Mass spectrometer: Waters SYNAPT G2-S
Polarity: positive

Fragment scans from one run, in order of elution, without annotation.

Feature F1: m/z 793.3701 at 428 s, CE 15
116.0401 : 369; 169.0985 : 612; 245.0719 : 358; 383.6816 : 387; 412.1944 : 402; 434.2274 : 523;
564.2947 : 364; 653.3933 : 658; 669.3709 : 369; 670.6435 : 359; 681.3319 : 999; 703.2991 : 331;
706.0105 : 439; 706.3041 : 397; 718.5859 : 425; 722.7142 : 429; 726.1298 : 373; 733.8348 : 336;
734.9469 : 439; 740.2670 : 392; 759.8571 : 350; 762.8422 : 490; 767.8900 : 378; 778.0378 : 373;
782.8666 : 458; 789.4052 : 341; 791.8247 : 357; 791.8465 : 510

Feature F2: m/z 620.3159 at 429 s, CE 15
110.0721 : 964; 129.1035 : 999; 136.0743 : 600; 183.1530 : 476; 226.1186 : 390; 231.1344 : 480;
239.1063 : 328; 244.0686 : 351; 296.1709 : 406; 420.2077 : 364; 429.9213 : 434; 441.2293 : 454;
478.9146 : 669; 502.2676 : 567; 512.2585 : 595; 533.9442 : 521; 550.7954 : 346; 566.5533 : 448;
573.2265 : 391; 581.1275 : 345; 581.6318 : 378; 584.2750 : 351; 589.9710 : 429; 597.9265 : 415;
599.8198 : 415; 600.6446 : 475; 608.7635 : 374; 609.5086 : 374

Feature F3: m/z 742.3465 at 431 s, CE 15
129.1019 : 946; 159.0921 : 488; 167.0825 : 545; 185.0900 : 412; 256.1428 : 474; 416.8359 : 456;
553.9282 : 432; 586.6991 : 574; 641.9421 : 471; 651.8196 : 427; 658.9883 : 589; 661.6594 : 491;
661.9898 : 486; 662.3256 : 903; 681.8090 : 456; 684.3467 : 535; 699.9657 : 413; 705.0054 : 594;
705.3115 : 604; 711.0003 : 417; 716.2682 : 447; 719.3044 : 476; 727.2927 : 443; 727.6673 : 481;
730.6156 : 417; 731.3697 : 525; 737.3514 : 422; 742.3427 : 999

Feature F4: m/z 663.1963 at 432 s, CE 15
110.0715 : 329; 129.1020 : 934; 181.1014 : 524; 226.1188 : 748; 233.1241 : 349; 274.1376 : 412;
274.1450 : 482; 274.1818 : 356; 293.0965 : 386; 412.6960 : 507; 437.1490 : 800; 438.1521 : 542;
501.5949 : 408; 517.1918 : 309; 525.5729 : 317; 566.1912 : 352; 619.8414 : 309; 621.3074 : 325;
622.8353 : 372; 628.0625 : 317; 630.0411 : 424; 634.3149 : 404; 635.9674 : 412; 641.9353 : 352;
657.2905 : 318; 659.1552 : 474; 659.3391 : 999; 661.2666 : 330

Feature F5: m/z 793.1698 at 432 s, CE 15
129.1019 : 999; 227.0641 : 421; 316.1109 : 513; 498.7408 : 417; 621.8160 : 454; 667.2720 : 458;
713.5706 : 517; 725.8527 : 523; 728.8295 : 393; 745.5740 : 417; 758.3176 : 676; 767.1494 : 491;
767.7150 : 583; 768.1813 : 463; 768.2728 : 626; 771.3149 : 398; 773.6584 : 481; 776.6176 : 417;
778.0110 : 630; 779.1876 : 468; 780.7401 : 421; 781.3204 : 481; 782.9737 : 611; 784.9551 : 393;
788.0407 : 426; 789.9581 : 458; 791.3693 : 490; 791.4470 : 398

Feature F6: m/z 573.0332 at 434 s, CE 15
110.0719 : 469; 112.0861 : 330; 129.1031 : 725; 136.0747 : 284; 153.1065 : 284; 161.1582 : 356;
173.0144 : 286; 183.1476 : 312; 209.9765 : 297; 230.1125 : 334; 287.1431 : 275; 354.9213 : 275;
364.6799 : 264; 366.6798 : 286; 370.2099 : 359; 376.1897 : 334; 409.3388 : 385; 413.7202 : 297;
477.2285 : 664; 479.2693 : 293; 488.9219 : 275; 500.2580 : 279; 511.2601 : 693; 511.5139 : 583;
511.5257 : 441; 511.7715 : 683; 513.3126 : 356; 573.0317 : 999

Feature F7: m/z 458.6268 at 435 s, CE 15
110.0725 : 720; 112.0858 : 785; 114.0918 : 499; 115.0884 : 508; 120.0812 : 999; 129.1012 : 960;
133.0851 : 757; 140.0031 : 683; 147.0760 : 545; 156.0648 : 739; 172.1176 : 517; 185.0918 : 595;
192.0693 : 573; 209.1358 : 509; 222.8129 : 536; 224.1020 : 822; 226.1508 : 674; 237.1354 : 969;
289.6820 : 573; 296.0792 : 600; 335.3835 : 646; 337.1883 : 876; 345.2224 : 665; 408.7065 : 674;
425.7441 : 720; 435.7549 : 822; 443.5117 : 656; 450.5443 : 683

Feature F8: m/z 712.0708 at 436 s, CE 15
129.1024 : 999; 155.0837 : 281; 273.0461 : 285; 296.1296 : 397; 327.1587 : 292; 330.1322 : 309;
495.2664 : 398; 579.2582 : 587; 595.6987 : 288; 608.2825 : 323; 612.5601 : 347; 615.5237 : 333;
616.3297 : 342; 617.2989 : 374; 644.9378 : 336; 648.3258 : 278; 661.2585 : 467; 661.3416 : 323;
679.9892 : 326; 689.6993 : 515; 696.7697 : 292; 699.3208 : 616; 701.3724 : 299; 703.1796 : 666;
704.0187 : 319; 706.8464 : 306; 708.2937 : 519; 710.0067 : 306

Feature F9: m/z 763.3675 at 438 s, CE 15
110.0711 : 806; 195.1128 : 554; 312.1560 : 448; 432.2405 : 705; 564.4587 : 817; 566.5847 : 459;
577.7912 : 504; 590.7757 : 453; 672.1157 : 509; 674.3504 : 800; 683.2956 : 610; 685.0049 : 436;
690.0306 : 492; 709.0016 : 481; 717.8113 : 459; 724.8524 : 632; 725.3422 : 649; 732.8741 : 509;
736.0461 : 526; 737.3290 : 583; 741.3452 : 856; 742.8644 : 448; 747.3782 : 834; 747.8724 : 476;
747.8864 : 999; 749.6667 : 515; 751.7451 : 492; 761.5541 : 582

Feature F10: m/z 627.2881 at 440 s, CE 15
110.0715 : 127; 129.1018 : 145; 129.1059 : 136; 173.1273 : 109; 181.0969 : 95; 186.1218 : 125;
195.1093 : 113; 515.7723 : 121; 582.2343 : 113; 582.2663 : 115; 582.8662 : 113; 595.7532 : 234;
596.2612 : 263; 596.7515 : 158; 604.7582 : 697; 605.2494 : 160; 605.2679 : 95; 605.7629 : 102;
605.7719 : 102; 609.6835 : 103; 612.2872 : 94; 612.7811 : 183; 613.2938 : 93; 614.0351 : 104;
618.2911 : 144; 618.7885 : 99; 619.2893 : 123; 627.2846 : 999

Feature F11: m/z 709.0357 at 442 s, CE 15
110.0694 : 461; 136.0773 : 619; 324.1743 : 520; 364.1558 : 401; 468.7763 : 443; 507.2840 : 407;
528.9231 : 407; 537.9252 : 419; 584.4034 : 479; 594.2723 : 395; 626.4914 : 580; 637.6495 : 481;
653.2018 : 413; 658.3746 : 401; 660.0840 : 419; 665.6720 : 652; 668.3282 : 784; 669.8022 : 730;
686.3613 : 419; 686.8669 : 999; 696.6329 : 515; 699.6487 : 479; 700.6171 : 449; 701.0630 : 389;
703.6378 : 610; 705.1930 : 562; 705.6573 : 562; 706.6947 : 425

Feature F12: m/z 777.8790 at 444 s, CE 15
147.0770 : 580; 227.0645 : 628; 316.1123 : 608; 540.1758 : 553; 541.9367 : 924; 561.7805 : 762;
585.7555 : 999; 590.6686 : 682; 606.7242 : 553; 613.3256 : 513; 673.3580 : 560; 682.3420 : 526;
682.4098 : 614; 693.3552 : 682; 703.9858 : 580; 715.1495 : 677; 720.8644 : 675; 725.0818 : 635;
732.3375 : 526; 733.7251 : 614; 743.5837 : 722; 747.5328 : 810; 755.8881 : 742; 760.4612 : 587;
762.5433 : 608; 773.8798 : 924; 775.8918 : 682; 777.8875 : 866

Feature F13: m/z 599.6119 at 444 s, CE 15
110.0707 : 599; 119.0492 : 657; 120.0797 : 466; 129.1033 : 999; 155.0828 : 482; 157.0945 : 466;
181.0957 : 494; 185.0925 : 569; 203.1033 : 509; 213.0863 : 648; 445.2484 : 643; 463.1425 : 487;
472.2583 : 615; 473.2584 : 487; 480.2739 : 600; 503.2811 : 572; 508.2620 : 805; 510.2910 : 544;
517.7609 : 947; 547.2222 : 685; 554.2243 : 480; 565.4857 : 749; 566.7096 : 516; 568.5548 : 473;
569.7845 : 982; 571.9341 : 572; 597.2864 : 565; 597.5759 : 671

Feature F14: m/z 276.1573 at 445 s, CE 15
114.1015 : 28; 115.0555 : 27; 128.0630 : 129; 129.0730 : 28; 131.1314 : 25; 132.9032 : 45;
133.0169 : 25; 143.0508 : 26; 149.9068 : 43; 171.0329 : 44; 171.0385 : 37; 172.8669 : 24;
173.0508 : 45; 178.0781 : 23; 181.0661 : 43; 183.0345 : 28; 189.0684 : 34; 190.0794 : 27;
201.0466 : 999; 202.0498 : 130; 207.0799 : 37; 216.8703 : 25; 219.0593 : 57; 235.0486 : 52;
235.0752 : 39; 247.0750 : 27; 263.0698 : 34; 265.0829 : 44

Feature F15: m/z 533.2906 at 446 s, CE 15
110.0704 : 999; 121.0868 : 686; 129.1020 : 734; 136.0764 : 901; 152.1461 : 460; 155.0797 : 655;
181.0582 : 514; 266.1458 : 417; 302.6778 : 406; 314.1011 : 582; 328.1888 : 468; 346.6929 : 514;
361.9828 : 437; 382.2018 : 514; 390.1042 : 452; 401.1804 : 460; 401.7265 : 759; 402.1396 : 437;
404.8571 : 498; 420.2902 : 537; 432.7172 : 506; 447.1011 : 510; 452.2452 : 509; 473.7538 : 414;
479.2037 : 552; 487.9466 : 598; 500.0883 : 690; 513.6587 : 421

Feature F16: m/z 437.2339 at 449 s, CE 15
437.2339 : 999

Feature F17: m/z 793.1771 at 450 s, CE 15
129.1019 : 817; 136.0765 : 483; 141.0665 : 314; 186.0880 : 334; 245.0740 : 367; 272.0663 : 330;
387.1487 : 717; 417.2055 : 310; 618.2722 : 346; 663.9309 : 608; 681.1945 : 411; 691.8118 : 552;
691.9409 : 407; 693.0129 : 407; 704.5385 : 350; 717.0170 : 330; 717.6049 : 415; 739.3358 : 395;
740.8456 : 399; 750.2834 : 350; 765.0359 : 475; 765.3654 : 392; 770.7274 : 487; 784.9973 : 330;
789.3538 : 322; 789.5875 : 999; 789.7673 : 818; 789.8918 : 379

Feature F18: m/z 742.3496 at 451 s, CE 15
129.0999 : 951; 195.0791 : 721; 470.2665 : 653; 498.2390 : 683; 517.9119 : 728; 544.2496 : 561;
546.2448 : 653; 587.2999 : 569; 605.0893 : 546; 613.6605 : 592; 616.2708 : 698; 625.9415 : 964;
635.3202 : 668; 636.6267 : 660; 650.0767 : 880; 652.6649 : 546; 674.4744 : 698; 675.1671 : 577;
680.3904 : 554; 717.5829 : 546; 729.6570 : 584; 732.0824 : 668; 734.1629 : 584; 734.8514 : 706;
735.4424 : 539; 736.9556 : 683; 737.9710 : 880; 742.3540 : 999

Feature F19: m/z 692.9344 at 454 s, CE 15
129.1035 : 999; 133.0598 : 126; 155.0822 : 140; 209.0941 : 143; 213.0871 : 122; 226.1188 : 191;
240.1326 : 131; 456.2038 : 102; 546.9114 : 99; 578.6386 : 131; 629.5554 : 98; 630.1236 : 111;
631.7926 : 99; 643.0131 : 103; 643.8211 : 97; 652.1372 : 178; 652.3478 : 140; 655.5383 : 106;
655.7400 : 121; 655.9520 : 106; 661.3376 : 222; 670.8125 : 119; 673.3781 : 109; 676.3205 : 125;
682.3322 : 112; 684.9587 : 122; 687.2363 : 246; 691.3568 : 210

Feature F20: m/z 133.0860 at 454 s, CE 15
119.0586 : 999

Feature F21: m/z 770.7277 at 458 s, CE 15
129.1022 : 298; 130.0507 : 33; 185.0922 : 31; 195.1154 : 41; 209.0929 : 37; 213.0853 : 58;
226.1181 : 75; 240.1339 : 81; 344.1252 : 35; 424.2198 : 26; 658.8370 : 52; 659.3474 : 31;
708.3922 : 26; 712.0269 : 32; 741.3862 : 25; 745.3784 : 28; 764.8975 : 35; 767.1973 : 27;
767.3998 : 37; 767.5668 : 26; 767.7153 : 35; 767.7335 : 52; 767.9128 : 27; 768.0502 : 48;
768.0721 : 45; 768.3903 : 38; 768.5471 : 36; 770.7263 : 999

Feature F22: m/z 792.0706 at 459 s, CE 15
129.1025 : 266; 185.0912 : 27; 195.1148 : 24; 209.0916 : 24; 213.0868 : 43; 222.1219 : 19;
226.1180 : 53; 240.1335 : 38; 722.8562 : 33; 723.3736 : 40; 745.8913 : 20; 751.3991 : 26;
754.3922 : 21; 769.3929 : 29; 769.6475 : 30; 770.3860 : 23; 774.1425 : 37; 774.3934 : 22;
779.8868 : 28; 786.4057 : 19; 788.8947 : 39; 789.0760 : 27; 789.2413 : 26; 789.3716 : 20;
789.4103 : 65; 789.5721 : 22; 789.7454 : 32; 792.0716 : 999

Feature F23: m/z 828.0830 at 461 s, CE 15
102.0547 : 23; 129.1020 : 149; 213.0878 : 40; 226.1173 : 73; 240.1318 : 31; 745.6318 : 24;
749.5904 : 30; 749.6426 : 26; 764.8845 : 24; 769.3776 : 25; 773.6409 : 25; 773.8803 : 22;
807.9055 : 25; 810.4050 : 40; 810.5656 : 46; 810.7430 : 33; 818.4207 : 23; 819.4111 : 27;
822.0805 : 22; 822.3978 : 25; 824.7576 : 32; 825.0756 : 44; 825.2457 : 65; 825.4026 : 45;
825.5804 : 40; 826.1690 : 48; 826.4284 : 45; 828.0811 : 999

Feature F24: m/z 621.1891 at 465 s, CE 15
102.0562 : 129; 129.1022 : 999; 167.0844 : 100; 173.1286 : 212; 185.0923 : 108; 195.1114 : 92;
216.1321 : 122; 217.0782 : 91; 226.1231 : 325; 244.1271 : 116; 297.8122 : 108; 350.7380 : 106;
424.2178 : 160; 563.6953 : 88; 575.7797 : 113; 580.3118 : 108; 585.2516 : 101; 586.2501 : 91;
589.5830 : 113; 589.9640 : 92; 594.5178 : 93; 601.3013 : 140; 607.1232 : 119; 609.7199 : 112;
615.3397 : 111; 616.8232 : 88; 617.7002 : 168; 619.1894 : 126

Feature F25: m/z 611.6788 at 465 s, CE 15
110.0714 : 558; 129.1012 : 999; 129.1061 : 331; 131.0455 : 305; 152.0840 : 306; 183.1493 : 679;
185.0925 : 476; 195.1140 : 416; 230.1122 : 885; 231.0433 : 329; 242.1875 : 317; 258.1159 : 480;
283.1685 : 332; 370.1750 : 378; 434.2001 : 340; 468.2506 : 483; 492.5952 : 363; 516.3316 : 351;
526.2395 : 336; 539.2865 : 312; 540.5714 : 793; 545.2769 : 316; 555.0646 : 325; 566.5318 : 310;
569.2560 : 457; 583.2935 : 434; 606.3083 : 306; 607.2971 : 325

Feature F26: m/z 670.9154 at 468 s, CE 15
129.0999 : 473; 129.1032 : 999; 139.0880 : 146; 208.1067 : 139; 213.0845 : 194; 226.1197 : 173;
240.1310 : 162; 244.1259 : 106; 543.2714 : 104; 583.5648 : 133; 585.2487 : 180; 596.3427 : 104;
615.7104 : 119; 631.6532 : 122; 635.3222 : 155; 635.7089 : 147; 635.9146 : 125; 638.3502 : 119;
640.3508 : 153; 648.3373 : 137; 655.5390 : 249; 655.7409 : 332; 655.7553 : 104; 655.9368 : 235;
656.1291 : 122; 656.3356 : 171; 658.1344 : 200; 659.6570 : 104

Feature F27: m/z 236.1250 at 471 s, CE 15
123.0458 : 143; 132.0626 : 121; 132.8988 : 148; 132.9031 : 182; 133.9116 : 382; 133.9305 : 62;
134.8944 : 110; 134.9138 : 117; 135.0839 : 136; 136.9321 : 88; 149.9070 : 371; 152.1553 : 99;
152.9071 : 99; 156.8976 : 154; 156.9952 : 73; 158.8996 : 103; 163.0336 : 88; 169.9365 : 140;
174.9423 : 62; 177.0465 : 81; 179.2297 : 70; 182.0867 : 69; 191.0838 : 95; 199.0352 : 66;
209.1064 : 66; 229.2339 : 62; 231.0396 : 95; 236.1258 : 999

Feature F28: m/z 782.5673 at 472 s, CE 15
129.1023 : 597; 136.0623 : 162; 222.1241 : 81; 226.1189 : 221; 232.0964 : 75; 241.1418 : 74;
348.0664 : 71; 439.1027 : 94; 738.2131 : 71; 739.3602 : 108; 745.3682 : 72; 749.3958 : 74;
749.5806 : 76; 757.8270 : 91; 765.7269 : 81; 765.9083 : 70; 769.3566 : 83; 771.4039 : 101;
774.1482 : 108; 776.4202 : 139; 776.9013 : 99; 778.3824 : 79; 778.8702 : 97; 779.1440 : 83;
779.5523 : 106; 780.3085 : 70; 782.5569 : 311; 782.5713 : 999

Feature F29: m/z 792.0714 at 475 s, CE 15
129.1028 : 312; 213.0845 : 62; 226.1198 : 78; 240.1378 : 63; 675.3541 : 42; 709.3828 : 59;
745.3767 : 68; 748.3964 : 45; 758.0521 : 42; 767.8813 : 59; 769.7874 : 47; 769.8873 : 89;
773.6443 : 51; 774.1208 : 42; 774.1384 : 114; 774.3788 : 78; 774.6573 : 102; 787.3840 : 44;
788.9022 : 91; 789.0792 : 42; 789.2372 : 69; 789.3976 : 67; 789.4890 : 47; 789.7457 : 49;
790.3757 : 80; 790.4006 : 90; 790.5156 : 48; 792.0718 : 999

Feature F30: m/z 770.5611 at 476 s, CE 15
111.0909 : 417; 129.1028 : 999; 185.0899 : 542; 213.0868 : 419; 240.1360 : 800; 529.2009 : 444;
640.1129 : 498; 642.9379 : 480; 658.8304 : 511; 668.0584 : 436; 687.7269 : 431; 705.2151 : 613;
708.5295 : 720; 716.9639 : 414; 718.7345 : 485; 722.8442 : 409; 742.0269 : 747; 745.8258 : 485;
746.3207 : 507; 746.9285 : 453; 765.0376 : 418; 765.9970 : 462; 767.8972 : 471; 768.2025 : 436;
768.3816 : 577; 768.3963 : 522; 768.6328 : 676; 770.5565 : 852

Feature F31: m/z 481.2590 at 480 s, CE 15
481.2597 : 999

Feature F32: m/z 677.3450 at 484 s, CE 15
110.0715 : 430; 129.1025 : 999; 215.1374 : 306; 240.1389 : 417; 403.1392 : 336; 488.5043 : 290;
515.7998 : 303; 515.9720 : 437; 523.4178 : 310; 528.2487 : 481; 530.0436 : 375; 544.8109 : 297;
602.9622 : 394; 608.2806 : 326; 621.2490 : 345; 640.0150 : 384; 642.3370 : 306; 648.7836 : 283;
649.8989 : 332; 655.9534 : 472; 656.3500 : 430; 657.6976 : 355; 657.8553 : 538; 657.9352 : 290;
658.2857 : 299; 658.9053 : 492; 668.8578 : 283; 672.4871 : 293

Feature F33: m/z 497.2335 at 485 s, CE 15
110.0691 : 9; 113.0723 : 6; 120.0814 : 6; 136.0639 : 17; 136.0772 : 9; 141.1010 : 5;
180.1141 : 8; 195.1104 : 8; 228.0727 : 7; 235.1153 : 6; 254.1095 : 5; 264.0067 : 5;
267.1166 : 5; 280.2304 : 6; 310.9547 : 6; 366.7872 : 7; 385.8609 : 6; 391.6593 : 5;
399.2714 : 9; 399.3480 : 5; 404.3820 : 8; 407.1982 : 10; 424.8642 : 9; 425.1826 : 8;
478.7954 : 5; 491.6627 : 6; 497.2335 : 999

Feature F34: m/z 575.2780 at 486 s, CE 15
115.0895 : 293; 125.0650 : 300; 129.1021 : 999; 164.1807 : 303; 183.0552 : 251; 211.1449 : 293;
251.1202 : 255; 318.1163 : 352; 400.2031 : 401; 411.7029 : 255; 429.1808 : 255; 453.1799 : 293;
458.2668 : 280; 463.2217 : 279; 499.8693 : 255; 526.2618 : 359; 526.7632 : 507; 542.6577 : 370;
543.4592 : 265; 545.9884 : 335; 546.0494 : 356; 546.2573 : 422; 546.2877 : 415; 555.3185 : 262;
559.1943 : 269; 561.4475 : 303; 562.5845 : 335; 567.4285 : 436

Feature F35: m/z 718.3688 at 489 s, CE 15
110.0705 : 999; 120.0821 : 525; 129.1024 : 529; 136.0783 : 540; 156.0771 : 553; 157.0624 : 427;
249.1025 : 525; 347.1559 : 438; 373.1981 : 366; 425.2135 : 525; 482.2252 : 376; 577.2884 : 518;
592.6706 : 376; 609.3722 : 355; 618.3271 : 417; 644.2631 : 397; 674.3686 : 479; 677.0999 : 608;
677.7878 : 536; 680.6832 : 803; 682.6332 : 381; 697.8348 : 469; 699.0112 : 376; 706.3501 : 402;
710.0935 : 407; 710.3336 : 474; 714.8450 : 474; 718.3657 : 628

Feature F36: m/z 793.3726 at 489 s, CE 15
129.1020 : 999; 130.0493 : 431; 167.1179 : 241; 227.0653 : 640; 245.0767 : 284; 288.1201 : 245;
316.1119 : 474; 387.1478 : 389; 455.1892 : 269; 512.5792 : 265; 599.7290 : 238; 657.0454 : 263;
672.3101 : 292; 698.0970 : 268; 729.2765 : 309; 738.7910 : 270; 773.6601 : 318; 774.8790 : 246;
779.5705 : 246; 785.5879 : 246; 786.3619 : 265; 787.8688 : 277; 789.1705 : 535; 789.5643 : 377;
789.5836 : 643; 789.7748 : 331; 790.1846 : 516; 791.8667 : 258

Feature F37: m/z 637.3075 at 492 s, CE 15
102.0566 : 207; 110.0703 : 113; 129.1022 : 725; 185.0903 : 151; 186.0959 : 166; 195.0897 : 98;
199.0705 : 97; 209.0878 : 111; 226.1136 : 93; 226.1231 : 123; 248.7473 : 168; 255.1412 : 104;
264.0399 : 101; 504.7409 : 91; 523.2339 : 116; 544.2108 : 131; 550.2762 : 101; 550.6312 : 92;
568.5404 : 94; 568.9746 : 89; 571.3100 : 120; 579.5908 : 115; 611.9614 : 92; 616.3005 : 92;
618.3548 : 89; 624.3162 : 118; 626.3011 : 104; 637.3090 : 999

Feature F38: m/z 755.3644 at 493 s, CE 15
112.0387 : 647; 129.1015 : 381; 129.1059 : 428; 133.0602 : 833; 141.1021 : 310; 143.1169 : 462;
153.0670 : 461; 169.0967 : 431; 171.0765 : 502; 185.0911 : 492; 187.0716 : 827; 187.1067 : 424;
189.0867 : 570; 227.0647 : 842; 245.0787 : 842; 298.0996 : 401; 301.1472 : 555; 301.1559 : 473;
316.1039 : 552; 316.1129 : 999; 387.1494 : 824; 631.8083 : 583; 671.3311 : 313; 716.3719 : 427;
745.7653 : 325; 747.3513 : 400; 750.8759 : 435; 755.3698 : 543

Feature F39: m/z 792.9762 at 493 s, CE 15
129.1013 : 989; 133.0587 : 502; 155.0848 : 498; 227.0671 : 782; 268.0910 : 544; 288.1201 : 813;
316.1087 : 530; 444.5120 : 629; 461.2131 : 502; 469.2761 : 561; 671.8449 : 640; 708.0508 : 486;
715.9381 : 486; 717.3066 : 465; 728.8784 : 650; 736.9266 : 534; 738.2546 : 534; 741.6406 : 539;
759.6168 : 818; 761.8182 : 529; 773.3663 : 619; 779.3475 : 465; 783.8107 : 666; 784.7917 : 550;
788.3838 : 596; 789.9866 : 999; 790.1623 : 502; 790.3660 : 460

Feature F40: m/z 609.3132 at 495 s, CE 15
110.0721 : 182; 120.0802 : 157; 124.0773 : 180; 129.1035 : 999; 130.0540 : 165; 136.0749 : 526;
136.0788 : 211; 153.1070 : 157; 156.0855 : 302; 159.1120 : 609; 186.1243 : 172; 217.0977 : 202;
226.1190 : 282; 231.0389 : 179; 266.0576 : 184; 300.1693 : 207; 449.7713 : 155; 477.7008 : 187;
506.2504 : 156; 510.2119 : 194; 517.2300 : 158; 529.2281 : 181; 540.9285 : 396; 543.2554 : 187;
574.3080 : 215; 584.7023 : 234; 594.6434 : 170; 603.2998 : 199

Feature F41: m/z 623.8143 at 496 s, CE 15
120.0817 : 852; 129.1015 : 845; 154.0886 : 475; 185.1638 : 440; 225.1065 : 635; 226.1185 : 480;
227.1132 : 503; 237.1344 : 601; 257.1375 : 713; 453.8266 : 517; 512.2527 : 650; 517.9495 : 950;
525.8006 : 999; 543.2036 : 845; 550.3031 : 475; 562.8107 : 503; 565.5286 : 503; 569.3156 : 468;
575.7310 : 740; 578.6440 : 587; 587.2643 : 454; 587.8029 : 468; 590.9265 : 454; 608.2291 : 482;
613.3046 : 461; 614.7997 : 573; 618.9631 : 761; 619.5721 : 468

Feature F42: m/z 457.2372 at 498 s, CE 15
105.0700 : 503; 129.1015 : 478; 130.0530 : 471; 135.0689 : 413; 143.0195 : 330; 160.1160 : 355;
168.0302 : 421; 170.0591 : 380; 172.0905 : 330; 185.1047 : 405; 188.1504 : 462; 219.0321 : 371;
230.1131 : 380; 235.0804 : 355; 238.7723 : 999; 245.8466 : 355; 249.0845 : 471; 254.1551 : 376;
260.1347 : 347; 265.8599 : 380; 305.1208 : 413; 341.1204 : 388; 368.9131 : 545; 414.0955 : 449;
415.2213 : 347; 434.7195 : 603; 439.7675 : 512; 457.2419 : 471

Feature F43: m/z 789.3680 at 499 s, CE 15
102.0556 : 373; 129.1029 : 999; 226.1525 : 345; 310.1417 : 406; 555.2490 : 402; 556.2806 : 466;
600.7175 : 397; 633.3458 : 682; 649.8428 : 402; 665.2150 : 425; 671.7781 : 458; 676.0026 : 425;
679.8006 : 439; 712.0600 : 355; 719.1400 : 411; 719.8376 : 651; 721.5700 : 458; 727.1707 : 345;
728.0156 : 579; 731.6118 : 350; 731.7284 : 392; 749.0361 : 412; 749.0537 : 886; 765.6122 : 555;
770.8733 : 616; 775.3502 : 412; 779.6659 : 416; 789.3764 : 587

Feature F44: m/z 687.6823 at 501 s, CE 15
120.0789 : 49; 129.0996 : 107; 129.1035 : 392; 136.0756 : 74; 171.0737 : 48; 183.0777 : 91;
226.1185 : 56; 240.0974 : 92; 240.1363 : 55; 261.1545 : 84; 370.2446 : 66; 376.1849 : 47;
458.2851 : 60; 498.3425 : 48; 517.3099 : 47; 534.2386 : 69; 616.2673 : 51; 631.0488 : 56;
631.3857 : 51; 642.2641 : 49; 642.7979 : 57; 650.0085 : 79; 664.8381 : 46; 681.7959 : 61;
682.3381 : 69; 683.1276 : 47; 683.3527 : 52; 687.6832 : 999

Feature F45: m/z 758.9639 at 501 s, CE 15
102.0549 : 588; 120.0827 : 692; 129.1027 : 640; 316.1152 : 583; 646.5209 : 473; 648.5630 : 630;
650.0883 : 556; 675.0692 : 510; 686.2751 : 520; 689.7277 : 510; 705.4603 : 489; 721.9983 : 739;
729.3503 : 468; 732.0267 : 645; 732.9236 : 500; 734.7657 : 832; 736.8928 : 484; 740.8395 : 546;
744.0892 : 749; 745.5621 : 489; 748.3247 : 593; 752.0601 : 484; 752.3992 : 805; 752.8738 : 572;
753.6119 : 473; 754.9702 : 661; 757.3486 : 999; 757.3740 : 559

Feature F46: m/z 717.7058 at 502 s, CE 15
129.1030 : 999; 184.0978 : 622; 199.1069 : 418; 211.0753 : 378; 213.0926 : 511; 227.1215 : 428;
559.2374 : 403; 561.2342 : 373; 574.7602 : 418; 578.6574 : 512; 596.2687 : 398; 653.2875 : 403;
664.9897 : 761; 666.7438 : 378; 675.6670 : 458; 676.6448 : 482; 683.5523 : 537; 685.3845 : 390;
688.3207 : 482; 690.7198 : 582; 701.2537 : 423; 703.8675 : 407; 706.0963 : 512; 708.9082 : 428;
712.3504 : 428; 712.3779 : 433; 714.3134 : 403; 715.0685 : 393

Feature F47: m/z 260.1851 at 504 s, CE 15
102.8846 : 552; 110.8544 : 358; 113.8920 : 403; 115.0138 : 418; 130.0648 : 999; 130.1664 : 432;
132.9052 : 865; 133.1077 : 537; 134.9117 : 581; 148.0067 : 462; 151.9248 : 432; 157.8983 : 597;
160.0786 : 745; 167.2040 : 686; 172.9202 : 522; 182.0072 : 403; 182.9028 : 447; 184.9914 : 373;
193.0037 : 403; 195.0653 : 550; 199.0044 : 373; 199.8942 : 567; 209.8758 : 477; 220.8639 : 716;
222.9822 : 462; 223.9464 : 820; 231.1169 : 507; 237.9695 : 492

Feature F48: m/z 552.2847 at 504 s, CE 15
101.0734 : 311; 110.0738 : 999; 111.0559 : 329; 112.0849 : 293; 120.0817 : 623; 129.0992 : 511;
129.1042 : 935; 136.0632 : 313; 136.0744 : 369; 159.0736 : 346; 171.0736 : 263; 183.1504 : 267;
185.0913 : 337; 186.0960 : 259; 195.0470 : 324; 239.1198 : 478; 247.1814 : 359; 249.1255 : 372;
310.1775 : 276; 371.2099 : 280; 451.4724 : 469; 481.2520 : 285; 487.3989 : 263; 495.1475 : 259;
505.3708 : 302; 521.2430 : 372; 544.2675 : 302; 546.5073 : 259

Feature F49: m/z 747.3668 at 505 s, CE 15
129.1012 : 609; 136.0734 : 515; 159.0943 : 561; 313.8212 : 702; 427.1792 : 857; 579.8210 : 754;
591.6388 : 671; 600.0919 : 593; 621.7720 : 567; 651.9526 : 773; 657.9576 : 696; 658.3624 : 593;
659.3417 : 574; 685.6456 : 541; 689.1293 : 799; 693.2958 : 586; 697.0004 : 716; 705.6921 : 999;
719.3543 : 741; 721.0168 : 664; 728.3131 : 650; 729.3648 : 812; 730.0638 : 548; 731.6690 : 632;
733.5209 : 651; 736.8290 : 851; 744.0024 : 702; 747.3768 : 922

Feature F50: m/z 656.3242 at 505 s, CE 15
110.0716 : 741; 115.0882 : 999; 120.0806 : 727; 183.2071 : 510; 185.0897 : 761; 187.1417 : 516;
249.0965 : 544; 380.2159 : 822; 407.1941 : 476; 417.2093 : 639; 428.7216 : 523; 535.2745 : 564;
536.2712 : 510; 545.6190 : 503; 564.9208 : 612; 574.5490 : 483; 576.0294 : 496; 582.2906 : 844;
616.6632 : 639; 618.7783 : 537; 627.2230 : 537; 627.6535 : 809; 633.9474 : 591; 634.8983 : 612;
639.3503 : 727; 650.6537 : 496; 652.0764 : 672; 654.8229 : 523

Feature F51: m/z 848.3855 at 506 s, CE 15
147.0775 : 557; 202.1060 : 657; 614.2853 : 628; 637.3575 : 794; 656.7004 : 759; 675.8223 : 581;
692.9669 : 569; 696.8300 : 693; 717.4132 : 557; 725.9667 : 605; 752.7531 : 752; 769.1628 : 735;
774.8265 : 569; 789.8885 : 515; 814.4995 : 764; 815.5919 : 616; 819.5847 : 551; 828.3762 : 598;
828.4183 : 847; 833.0870 : 522; 836.4006 : 646; 840.3818 : 533; 842.5179 : 676; 843.7386 : 584;
845.4108 : 610; 846.5490 : 557; 846.5662 : 563; 848.3792 : 999
